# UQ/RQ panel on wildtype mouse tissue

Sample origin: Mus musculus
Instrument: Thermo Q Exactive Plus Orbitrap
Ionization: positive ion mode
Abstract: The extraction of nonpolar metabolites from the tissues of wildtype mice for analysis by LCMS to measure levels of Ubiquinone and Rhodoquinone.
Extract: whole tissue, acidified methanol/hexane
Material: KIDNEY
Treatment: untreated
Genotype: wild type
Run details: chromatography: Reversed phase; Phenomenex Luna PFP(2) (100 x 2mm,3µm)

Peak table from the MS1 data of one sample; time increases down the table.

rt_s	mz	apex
287	617.510	2.8e4
287	954.767	2.7e4
287	796.668	2.7e4
287	797.680	2.7e4
287	609.596	2.3e4
287	864.757	2.3e4
287	700.486	2.2e4
288	856.691	5.8e4
288	829.664	5.5e4
288	811.628	5.2e4
288	657.501	4.9e4
288	732.629	4.6e4
288	878.758	4.1e4
288	812.688	3.9e4
288	731.601	3.1e4
288	851.624	2.9e4
288	887.687	2.9e4
288	774.683	2.9e4
288	685.571	2.9e4
288	820.725	2.8e4
288	636.628	2.8e4
288	696.576	2.5e4
288	851.738	2.3e4
288	808.737	2.2e4
288	781.579	2.0e4
288	699.495	5.1e4
288	658.508	3.5e4
288	673.469	3.3e4
288	930.777	2.9e4
288	702.536	2.8e4
288	619.528	2.4e4
288	782.571	2.3e4
288	701.529	2.1e4
288	677.470	1.9e4
288	776.674	1.9e4
289	739.511	6.1e4
289	749.543	2.5e4
289	748.539	2.5e4
290	614.575	5.4e4
290	848.736	4.4e4
290	806.708	4.0e4
290	651.544	2.4e4
290	875.703	2.2e4
290	642.592	5.7e4
290	636.644	3.6e4
290	890.672	3.6e4
290	739.631	3.0e4
290	641.613	2.0e4
290	952.746	1.9e4
290	712.489	1.9e4
291	738.512	7.0e4
291	722.499	4.9e4
291	672.627	4.9e4
291	842.682	4.3e4
291	640.629	4.3e4
291	738.632	3.8e4
291	751.517	3.3e4
291	830.694	3.1e4
291	789.510	2.9e4
291	847.620	2.4e4
291	759.557	2.0e4
291	714.497	1.8e4
291	795.608	6.4e4
291	717.557	2.9e4
291	631.553	2.9e4
291	734.558	2.3e4
291	823.689	2.2e4
291	776.547	2.0e4
291	956.756	1.8e4
292	712.614	2.7e4
292	847.632	2.1e4
292	724.626	2.0e4
293	804.698	4.2e4
293	793.584	3.8e4
293	760.583	3.6e4
293	730.657	2.7e4
293	713.621	2.1e4
293	763.689	1.9e4
293	756.618	6.0e4
293	928.758	4.5e4
293	777.552	3.2e4
293	905.646	2.8e4
293	632.632	2.6e4
293	784.672	2.3e4
293	773.430	2.2e4
293	787.590	2.2e4
293	879.754	2.2e4
293	958.734	2.0e4
293	699.614	1.9e4
293	822.734	1.8e4
294	819.588	3.7e4
294	900.716	2.8e4
295	959.731	2.8e4
295	958.751	2.0e4
295	726.625	1.9e4
295	969.727	1.9e4
295	633.546	1.8e4
295	737.561	6.5e4
295	607.527	5.2e4
295	792.573	4.7e4
295	820.746	2.4e4
295	789.526	2.4e4
296	686.637	4.5e4
296	753.528	4.2e4
296	809.591	2.0e4
296	752.533	3.6e4
296	785.667	3.0e4
297	734.638	4.6e4
297	718.667	3.9e4
297	757.596	3.2e4
298	750.406	5.8e4
298	654.557	5.7e4
298	631.548	2.9e4
298	752.658	2.6e4
298	719.661	2.3e4
298	791.534	2.1e4
298	726.637	2.0e4
298	907.670	6.4e4
298	857.692	5.8e4
298	882.712	5.3e4
298	837.656	5.3e4
298	608.601	4.4e4
298	659.518	4.3e4
298	647.462	3.9e4
298	675.497	3.8e4
298	879.768	3.6e4
298	656.605	3.5e4
298	601.515	3.3e4
298	609.602	3.1e4
298	787.601	2.6e4
298	764.713	2.5e4
298	778.668	2.4e4
298	810.571	2.3e4
298	775.575	2.2e4
298	611.351	2.1e4
298	836.728	2.1e4
298	846.755	2.0e4
298	772.641	2.0e4
298	801.591	1.9e4
299	881.647	5.0e4
299	899.759	3.6e4
299	901.714	3.5e4
299	688.519	3.2e4
299	758.582	3.1e4
299	814.682	2.9e4
299	953.742	2.8e4
299	799.699	2.6e4
299	823.666	2.2e4
299	957.704	2.0e4
299	932.816	4.0e4
299	903.754	3.0e4
299	828.675	3.0e4
299	731.588	2.8e4
299	661.497	2.6e4
299	769.668	1.9e4
300	906.798	6.3e4
300	863.663	6.1e4
300	923.756	5.7e4
300	882.702	5.0e4
300	955.742	2.7e4
300	748.548	2.4e4
300	677.481	1.9e4
301	825.699	7.0e4
301	834.738	6.6e4
301	861.754	6.4e4
301	738.506	6.3e4
301	642.604	5.5e4
301	621.544	5.3e4
301	859.727	5.0e4
301	890.672	4.8e4
301	876.769	3.5e4
301	786.605	3.4e4
301	664.669	3.2e4
301	951.695	2.9e4
301	952.743	2.4e4
301	777.570	2.3e4
301	647.558	2.2e4
301	956.766	2.1e4
301	808.561	2.0e4
301	826.156	2.0e4
301	790.526	2.0e4
301	666.640	1.8e4
301	832.717	6.2e4
301	745.595	5.2e4
301	740.645	5.1e4
301	793.699	4.4e4
301	900.761	3.8e4
301	925.713	3.7e4
301	835.753	2.7e4
301	776.564	2.6e4
301	830.681	2.5e4
301	844.715	2.2e4
301	734.563	2.2e4
301	768.685	2.1e4
301	822.745	1.9e4
301	850.738	1.8e4
302	674.631	6.0e4
302	798.640	5.1e4
302	856.689	4.0e4
302	787.586	3.7e4
302	848.772	2.7e4
302	822.729	2.3e4
302	855.178	2.0e4
302	807.704	2.0e4
302	690.522	1.9e4
303	916.696	6.7e4
303	639.664	5.8e4
303	812.641	3.4e4
303	962.773	3.3e4
303	905.749	2.9e4
303	945.733	2.6e4
303	628.605	2.4e4
303	834.601	4.1e4
303	694.595	3.6e4
303	902.733	3.5e4
303	732.676	2.9e4
303	645.505	2.4e4
303	834.224	2.0e4
304	715.524	3.5e4
304	855.685	3.3e4
304	818.599	3.3e4
304	716.542	3.3e4
304	795.631	3.0e4
304	799.670	2.9e4
304	700.561	1.9e4
304	942.722	5.9e4
304	814.686	4.9e4
304	944.730	4.6e4
304	854.727	3.8e4
304	969.742	3.4e4
304	901.687	3.1e4
304	689.523	2.2e4
305	815.684	4.6e4
305	835.579	3.6e4
305	750.528	3.1e4
305	953.724	3.0e4
305	884.195	2.2e4
306	934.706	5.3e4
306	965.716	2.4e4
306	876.762	2.2e4
306	800.481	2.0e4
306	774.576	1.9e4
306	629.500	1.8e4
306	741.520	5.6e4
306	752.535	5.3e4
306	742.521	4.9e4
306	934.696	4.9e4
306	967.735	4.0e4
306	644.599	3.4e4
306	621.436	3.3e4
306	702.536	2.5e4
306	649.447	1.9e4
307	739.596	5.6e4
307	807.572	5.0e4
307	752.526	4.8e4
307	899.747	3.8e4
307	751.547	3.8e4
307	762.675	2.4e4
307	913.216	2.3e4
307	611.355	2.0e4
307	873.751	1.9e4
307	736.653	5.5e4
307	668.656	5.2e4
307	928.752	4.8e4
307	832.711	4.4e4
307	788.503	3.6e4
307	616.479	2.8e4
307	846.738	2.7e4
307	787.634	2.6e4
307	785.612	2.2e4
307	773.446	1.9e4
307	772.510	1.8e4
308	931.671	5.8e4
308	731.562	4.0e4
308	816.686	3.3e4
308	732.555	3.2e4
308	905.637	3.1e4
308	830.693	2.8e4
308	964.809	2.5e4
308	688.651	2.3e4
308	635.559	2.3e4
308	973.729	1.8e4
309	966.762	6.8e4
309	837.738	4.1e4
309	771.510	2.1e4
309	964.793	2.1e4
309	727.565	4.2e4
309	793.578	3.4e4
309	772.651	2.7e4
309	749.544	2.5e4
309	810.713	2.4e4
309	777.580	2.3e4
309	844.696	2.2e4
309	759.583	1.9e4
309	769.551	1.9e4
310	906.807	3.9e4
310	765.518	3.2e4
310	972.729	2.3e4
310	645.496	1.9e4
310	689.536	1.9e4
311	710.626	5.7e4
311	882.671	5.5e4
311	905.650	4.4e4
311	760.583	4.0e4
311	702.411	3.4e4
311	812.689	2.8e4
311	767.533	2.8e4
311	845.737	2.6e4
311	791.539	2.0e4
311	736.534	5.5e4
311	826.672	3.9e4
311	926.768	3.1e4
312	808.709	5.0e4
312	837.757	4.9e4
312	838.698	4.6e4
312	677.506	3.6e4
312	971.746	3.0e4
312	926.753	2.9e4
312	800.670	2.1e4
312	809.723	3.1e4
312	954.774	2.7e4
312	790.539	1.9e4
313	792.579	4.8e4
313	814.679	3.7e4
313	810.735	2.7e4
313	859.742	2.4e4
313	811.716	1.8e4
314	750.526	2.8e4
314	928.768	6.0e4
314	898.754	5.1e4
314	877.748	4.8e4
314	925.758	3.4e4
314	799.654	3.2e4
314	852.721	2.4e4
315	932.807	5.3e4
315	880.772	4.8e4
315	850.744	4.5e4
315	773.635	2.4e4
315	972.785	1.8e4
315	980.278	5.6e4
315	644.622	4.8e4
315	970.763	4.3e4
315	662.645	3.0e4
316	685.425	6.0e4
316	981.280	5.5e4
316	964.693	3.8e4
316	966.836	2.6e4
316	624.634	2.0e4
317	930.782	5.4e4
317	689.526	1.9e4
317	796.523	1.8e4
317	668.627	1.8e4
317	900.779	5.0e4
317	604.618	2.3e4
317	952.721	2.3e4
317	717.554	2.3e4
317	751.525	1.9e4
317	624.622	1.8e4
318	788.678	6.9e4
318	945.742	4.5e4
318	809.589	3.7e4
318	875.764	3.5e4
318	789.692	3.3e4
318	949.685	3.1e4
318	931.773	3.1e4
318	632.634	2.9e4
318	953.694	2.7e4
318	846.741	2.0e4
318	719.545	1.8e4
319	814.697	6.6e4
319	847.752	4.9e4
319	962.776	3.9e4
319	927.682	3.2e4
319	784.581	2.7e4
319	744.561	2.3e4
319	821.734	2.0e4
319	790.540	1.9e4
319	839.753	6.5e4
319	848.748	5.9e4
319	941.773	5.3e4
319	879.744	5.2e4
319	752.523	4.5e4
319	762.670	4.1e4
319	951.683	2.8e4
319	786.610	2.7e4
319	964.822	2.7e4
319	849.762	2.6e4
319	822.738	2.4e4
319	836.595	2.0e4
320	859.691	5.0e4
320	758.572	3.8e4
320	783.575	3.2e4
320	632.546	2.9e4
320	957.678	2.7e4
320	819.621	2.1e4
320	600.606	1.9e4
320	705.132	7.1e4
320	874.766	6.7e4
320	757.569	3.5e4
320	827.702	2.4e4
